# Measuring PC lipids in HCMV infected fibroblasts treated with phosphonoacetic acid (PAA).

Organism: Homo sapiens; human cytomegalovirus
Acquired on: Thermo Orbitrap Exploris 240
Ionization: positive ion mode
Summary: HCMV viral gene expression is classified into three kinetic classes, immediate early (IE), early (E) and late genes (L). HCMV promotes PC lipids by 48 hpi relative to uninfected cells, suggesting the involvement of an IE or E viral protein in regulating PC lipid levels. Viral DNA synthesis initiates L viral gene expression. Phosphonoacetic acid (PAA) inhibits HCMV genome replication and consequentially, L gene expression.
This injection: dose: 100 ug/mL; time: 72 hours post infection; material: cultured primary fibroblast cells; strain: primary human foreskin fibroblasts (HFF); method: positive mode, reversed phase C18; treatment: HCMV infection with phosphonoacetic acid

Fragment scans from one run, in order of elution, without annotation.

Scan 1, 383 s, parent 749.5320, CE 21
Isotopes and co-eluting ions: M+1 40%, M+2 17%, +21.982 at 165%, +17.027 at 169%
313.2736	100,
339.2895	81,
184.0732	79,
185.0770	12,
88.1122	5,
314.2774	4,
340.2939	4

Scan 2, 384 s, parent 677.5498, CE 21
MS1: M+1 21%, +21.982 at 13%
184.0731	100

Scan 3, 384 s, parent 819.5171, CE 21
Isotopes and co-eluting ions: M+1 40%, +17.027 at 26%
819.5116	100,
481.2321	11,
459.2470	7,
184.0730	6,
102.1277	6,
507.2481	5,
463.2178	3,
470.8744	3,
711.1209	3,
306.7167	3

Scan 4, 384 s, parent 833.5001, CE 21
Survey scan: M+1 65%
697.5246	100,
833.5004	84,
638.4508	62,
514.4594	31,
355.0696	23,
356.0703	13,
299.0620	7,
221.0846	7,
698.5299	5,
359.0272	5

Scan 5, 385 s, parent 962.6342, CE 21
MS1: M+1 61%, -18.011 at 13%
962.6356	100,
443.1699	50,
609.2328	42,
591.2227	16,
555.2949	13,
499.2329	11,
563.2281	9,
219.1747	9,
665.2970	5,
611.3571	4

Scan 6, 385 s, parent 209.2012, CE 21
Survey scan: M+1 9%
209.2010	100,
149.0232	8,
167.0338	1

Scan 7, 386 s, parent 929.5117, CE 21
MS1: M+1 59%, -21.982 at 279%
929.5127	100,
286.9903	32,
793.4947	2,
305.0019	1

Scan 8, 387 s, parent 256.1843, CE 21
256.1841	100,
194.0092	8,
203.0855	2

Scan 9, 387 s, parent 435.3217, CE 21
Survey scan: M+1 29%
435.3266	100,
99.8675	35,
156.1655	30,
271.9148	29,
329.8061	28,
194.0141	27

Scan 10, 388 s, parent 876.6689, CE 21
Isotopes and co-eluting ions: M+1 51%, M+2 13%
876.6683	100,
102.1276	98,
339.2892	40,
203.0851	9,
819.5103	9

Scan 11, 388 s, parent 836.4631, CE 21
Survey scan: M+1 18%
836.4741	100,
700.4875	61,
641.4149	25,
517.4227	16,
146.9817	13,
339.2895	10,
340.2924	9,
495.4403	7,
184.0732	4,
88.1121	4

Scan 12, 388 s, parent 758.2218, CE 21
339.2893	100,
758.2219	67,
299.0615	23,
340.2927	23,
415.0366	12,
700.4874	11,
184.0734	11,
359.0282	11,
355.0712	10,
281.0511	10

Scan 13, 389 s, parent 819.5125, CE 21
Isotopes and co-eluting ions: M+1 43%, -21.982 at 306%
819.5114	100,
481.2303	3,
463.2192	3

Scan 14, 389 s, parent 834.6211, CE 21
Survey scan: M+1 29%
339.2893	100,
834.6221	89,
283.0191	23,
357.0677	6,
552.5069	6,
184.0735	5,
355.0714	5,
340.2928	5,
747.4924	4,
284.0229	4

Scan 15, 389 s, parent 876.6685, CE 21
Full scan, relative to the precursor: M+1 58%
102.1277	100,
819.5121	43,
339.2894	36,
340.2926	20,
820.5167	11,
103.1312	9,
601.5189	9

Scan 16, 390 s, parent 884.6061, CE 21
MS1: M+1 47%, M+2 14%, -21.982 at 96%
884.6071	100,
283.0188	1

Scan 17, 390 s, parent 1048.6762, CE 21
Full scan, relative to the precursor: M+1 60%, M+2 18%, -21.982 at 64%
1048.6748	100,
886.6221	3

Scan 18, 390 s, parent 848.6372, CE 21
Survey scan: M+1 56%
848.6359	100,
339.2891	68,
589.5182	17,
184.0730	13,
510.2643	9,
322.8301	7,
365.3039	6,
127.8552	6,
102.1280	6,
184.1704	5

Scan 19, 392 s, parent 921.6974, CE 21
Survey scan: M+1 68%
520.5085	100,
862.6265	89,
264.2689	77,
844.6159	61,
700.4894	21,
302.9645	21,
283.0185	20,
202.0898	18,
602.5236	18,
727.5113	14

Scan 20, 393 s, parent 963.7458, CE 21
862.6258	100,
520.5101	95,
264.2683	68,
844.6131	58,
102.1279	39,
443.1703	13,
644.3498	12,
204.2343	12,
350.8792	12,
130.0021	10

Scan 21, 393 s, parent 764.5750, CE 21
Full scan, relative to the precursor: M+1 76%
764.5820	100,
102.1276	98,
184.0733	77

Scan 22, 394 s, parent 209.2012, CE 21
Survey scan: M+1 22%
209.2011	100,
149.0233	6,
167.0339	1

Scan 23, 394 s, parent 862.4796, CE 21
726.5037	100,
862.4800	99,
264.2685	51,
520.5083	47,
667.4302	40,
844.6136	36,
543.4378	34,
146.9817	19,
602.5225	15,
521.4561	11

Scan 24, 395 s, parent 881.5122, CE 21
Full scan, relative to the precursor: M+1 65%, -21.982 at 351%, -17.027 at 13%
881.5126	100,
286.9903	29,
305.0009	1

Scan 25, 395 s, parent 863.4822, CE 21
863.4819	100,
727.5074	74,
668.4334	28,
544.4413	21,
146.9817	18,
264.2688	14,
521.5102	12,
845.6194	10,
726.5041	8,
603.5245	7

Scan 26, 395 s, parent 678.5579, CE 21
184.0732	100

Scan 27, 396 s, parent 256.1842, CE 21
256.1841	100,
194.0092	7

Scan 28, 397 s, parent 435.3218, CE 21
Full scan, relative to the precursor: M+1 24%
435.3226	100,
98.9845	52,
396.1181	45,
245.8369	43,
209.9511	41

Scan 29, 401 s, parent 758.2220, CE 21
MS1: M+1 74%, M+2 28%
758.2212	100,
184.0734	42,
299.0617	32,
339.2897	20,
281.0511	15,
739.5272	14,
429.0882	13,
415.0349	11,
359.0286	10,
740.5297	10

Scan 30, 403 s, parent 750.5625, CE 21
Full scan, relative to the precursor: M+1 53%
184.0733	100,
750.5683	98,
88.1120	39,
578.5217	17,
567.4383	11,
691.4297	6

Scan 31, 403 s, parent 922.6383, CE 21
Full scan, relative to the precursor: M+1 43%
603.5338	100,
922.6370	84,
302.9641	11,
203.0850	10,
604.5363	7

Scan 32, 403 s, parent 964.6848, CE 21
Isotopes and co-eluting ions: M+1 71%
964.6846	100,
102.1276	78,
603.5341	57,
907.5274	9,
828.4747	7,
604.5399	4,
286.9912	4,
896.6209	4,
760.1217	3

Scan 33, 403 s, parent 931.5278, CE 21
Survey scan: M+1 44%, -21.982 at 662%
931.5283	100,
286.9902	33,
654.5529	2,
305.0018	2

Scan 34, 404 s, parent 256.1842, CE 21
256.1841	100,
194.0093	8,
88.0757	1

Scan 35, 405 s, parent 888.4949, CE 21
628.5374	100,
752.5194	32,
627.5342	27,
341.3046	19,
342.3085	14,
569.4529	11,
693.4458	11,
146.9817	4

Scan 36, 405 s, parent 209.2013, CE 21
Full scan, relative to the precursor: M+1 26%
209.2011	100,
149.0233	6,
167.0337	1

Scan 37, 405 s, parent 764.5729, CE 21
102.1276	100,
579.5250	83,
184.0734	35,
578.5222	34,
623.4932	16,
577.5164	16,
581.4534	8,
705.4445	5,
121.1012	4

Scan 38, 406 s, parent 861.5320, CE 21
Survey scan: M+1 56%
725.5565	100,
861.5320	80,
666.4827	72,
542.4903	39,
726.5653	5

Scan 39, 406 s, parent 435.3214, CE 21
203.0852	100,
435.3268	34,
414.3414	19,
341.7640	18,
251.0820	17,
173.1097	17,
379.8577	16,
347.2271	16,
87.9346	16,
243.9456	16

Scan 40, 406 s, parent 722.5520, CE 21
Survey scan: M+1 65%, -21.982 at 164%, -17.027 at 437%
722.5529	100,
184.0733	5,
693.0126	1,
502.4973	1,
520.5078	1,
693.5119	1,
86.0964	1

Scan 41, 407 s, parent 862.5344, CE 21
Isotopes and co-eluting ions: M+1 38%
726.5607	100,
862.5397	75,
667.4862	70,
543.4927	40,
666.4823	17,
725.5560	14,
542.4902	12,
603.5337	5,
543.4371	4,
146.9819	4

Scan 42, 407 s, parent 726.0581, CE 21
666.4827	100,
542.4901	87,
667.4863	39,
543.4933	28,
86.0964	15,
146.9817	10

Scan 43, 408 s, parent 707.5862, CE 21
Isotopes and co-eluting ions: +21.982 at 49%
184.0732	100,
707.5871	52,
185.0770	36,
186.0777	35,
187.0810	8

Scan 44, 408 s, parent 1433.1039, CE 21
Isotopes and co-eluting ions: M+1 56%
184.0732	100,
730.5377	9,
731.5415	7,
185.0772	7,
1433.1091	5,
725.5557	5,
703.5750	5,
704.5835	4

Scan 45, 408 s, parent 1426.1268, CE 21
725.5565	100,
726.5612	76,
666.4827	45,
667.4871	33,
1426.1169	32,
542.4902	24,
543.4937	19,
184.0734	7,
727.5641	5

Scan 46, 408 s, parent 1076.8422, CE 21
725.5565	100,
666.4832	45,
726.5604	24,
542.4903	19,
1076.8427	14,
667.4869	9,
543.4937	4

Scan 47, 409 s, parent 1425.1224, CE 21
725.5563	100,
666.4831	43,
542.4901	24,
1425.1168	21,
726.5603	11,
184.0732	8,
667.4885	5

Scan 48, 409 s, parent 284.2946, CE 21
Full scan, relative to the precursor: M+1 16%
284.2946	100,
203.0852	2

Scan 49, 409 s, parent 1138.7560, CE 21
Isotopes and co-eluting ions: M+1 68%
1138.7543	100,
563.2273	32,
731.4149	31,
675.3521	24,
619.2893	23,
729.2892	18,
787.4787	12,
843.5403	10,
219.1744	7,
725.5574	7

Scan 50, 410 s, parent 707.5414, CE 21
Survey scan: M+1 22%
184.0732	100,
707.5382	80,
185.0769	17,
186.0778	5

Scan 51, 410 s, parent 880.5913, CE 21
793.4751	100,
603.5345	89,
102.1278	24,
726.5583	23,
184.0733	21,
666.4811	20,
542.4894	20,
725.5539	13,
667.4861	13,
180.1456	12

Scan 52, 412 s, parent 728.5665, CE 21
184.0733	100,
146.9818	87,
669.4390	82,
545.4536	80,
523.4714	41,
86.0964	28,
545.4994	13,
544.4963	11,
668.4905	9,
543.4914	8

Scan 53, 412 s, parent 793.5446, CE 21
725.5563	100,
793.5527	96,
666.4834	47,
184.0734	44,
577.5196	24,
192.0033	14,
542.4901	12,
726.5662	8,
667.4907	5,
185.0773	4

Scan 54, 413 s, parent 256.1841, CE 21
256.1841	100,
194.0092	8

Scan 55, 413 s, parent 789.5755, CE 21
604.5374	100,
603.5342	25,
648.5057	6,
184.0732	5

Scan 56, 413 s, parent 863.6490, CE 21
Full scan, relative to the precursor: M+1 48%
728.5194	100,
863.6495	54,
727.5677	45,
603.5347	38,
669.4471	36,
577.5182	30,
545.4526	29,
668.4910	27,
146.9818	25,
544.4954	14

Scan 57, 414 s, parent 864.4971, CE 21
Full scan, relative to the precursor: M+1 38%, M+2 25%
864.4951	100,
728.5190	87,
669.4459	34,
545.4533	21,
146.9818	20,
523.4719	9,
729.5230	6

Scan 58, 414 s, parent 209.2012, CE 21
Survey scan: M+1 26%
209.2012	100,
149.0235	6,
135.0805	1,
167.0339	1

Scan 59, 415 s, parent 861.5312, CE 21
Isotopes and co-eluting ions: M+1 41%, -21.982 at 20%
725.5564	100,
861.5384	94,
666.4825	68,
542.4905	37,
603.5339	26,
283.0188	15,
579.5386	4

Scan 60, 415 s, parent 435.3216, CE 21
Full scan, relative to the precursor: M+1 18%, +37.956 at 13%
435.3263	100,
169.9764	22,
305.7468	22,
161.8565	20
